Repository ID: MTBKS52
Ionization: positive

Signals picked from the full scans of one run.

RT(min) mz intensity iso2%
11.27 1352.368 2.3e1 -
11.27 1359.079 1.2e1 -
11.28 1352.721 3.0e1 -
11.28 1014.794 2.8e1 -
11.28 619.240 1.9e1 -
11.29 139.987 4.5e1 -
11.29 635.203 3.7e1 -
11.29 184.981 2.6e1 -
11.29 561.262 1.8e1 -
11.29 1028.759 1.8e1 -
11.29 1028.508 1.5e1 -
11.30 141.960 5.3e1 -
11.31 635.195 3.2e1 -
11.31 1018.510 1.7e1 -
11.31 130.965 3.1e1 -
11.32 110.017 3.5e1 -
11.32 636.212 1.2e1 -
11.33 601.264 2.9e1 -
11.33 633.190 2.4e1 -
11.33 1032.256 1.1e1 -
11.35 261.221 2.4e1 -
11.37 522.281 7.5e1 -
11.37 335.254 2.2e1 -
11.38 145.956 1.1e1 -
11.41 538.312 2.8e1 -
11.41 100.011 1.3e1 -
11.42 355.283 1.5e1 -
11.43 522.274 6.0e1 -
11.43 1063.422 2.1e1 -
11.43 113.015 1.8e1 -
11.43 543.211 1.3e1 -
11.43 992.503 1.2e1 -
11.44 1009.495 7.0e1 36
11.44 259.202 6.7e1 -
11.44 559.173 6.6e1 -
11.44 563.163 3.0e1 -
11.44 470.117 1.4e1 -
11.45 561.173 7.3e1 -
11.45 467.120 3.9e1 -
11.45 482.320 2.9e1 -
11.45 115.962 2.7e1 -
11.45 549.205 1.8e1 -
11.45 1032.458 1.2e1 -
11.46 489.254 5.5e1 -
11.46 560.172 4.2e1 -
11.46 140.993 2.0e1 -
11.46 443.178 1.8e1 -
11.46 112.516 1.7e1 -
11.46 282.091 1.1e1 -
11.47 500.269 5.7e1 -
11.47 229.043 4.4e1 -
11.47 507.266 4.0e1 -
11.47 139.984 3.0e1 -
11.47 1031.474 2.3e1 -
11.47 533.200 1.7e1 -
11.48 460.282 4.7e1 -
11.48 184.982 2.7e1 -
11.48 1065.446 2.5e1 -
11.48 130.966 2.1e1 -
11.48 563.173 2.7e1 -
11.48 315.233 1.4e1 -
11.49 471.124 3.3e1 -
11.49 241.195 2.9e1 -
11.49 984.564 2.2e1 -
11.49 145.956 1.7e1 -
11.50 1024.582 5.0e1 -
11.50 560.183 3.2e1 -
11.52 412.201 4.1e1 -
11.52 287.627 3.5e1 -
11.52 642.248 2.5e1 -
11.52 541.758 1.4e1 -
11.53 452.240 7.3e1 -
11.53 289.626 1.5e1 -
11.53 998.612 1.5e1 -
11.53 643.238 1.3e1 -
11.53 471.162 2.6e1 -
11.53 548.297 2.3e1 -
11.54 288.627 3.3e1 -
11.54 460.280 2.7e1 -
11.55 601.254 4.7e1 -
11.55 139.988 3.7e1 -
11.55 115.965 2.6e1 -
11.55 111.978 1.8e1 -
11.55 501.286 1.7e1 -
11.55 535.195 1.5e1 -
11.56 128.952 3.1e1 -
11.56 634.192 2.7e1 -
11.57 165.981 1.8e1 -
11.58 632.188 4.7e1 -
11.58 581.267 3.1e1 -
11.58 546.789 2.3e1 -
11.58 543.299 5.6e1 -
11.58 522.123 1.8e1 -
11.59 1051.606 6.8e1 -
11.59 635.192 6.7e1 -
11.59 515.317 3.9e1 -
11.59 560.373 3.2e1 -
11.59 596.302 2.4e1 -
11.59 542.773 2.0e1 -
11.59 278.621 1.9e1 -
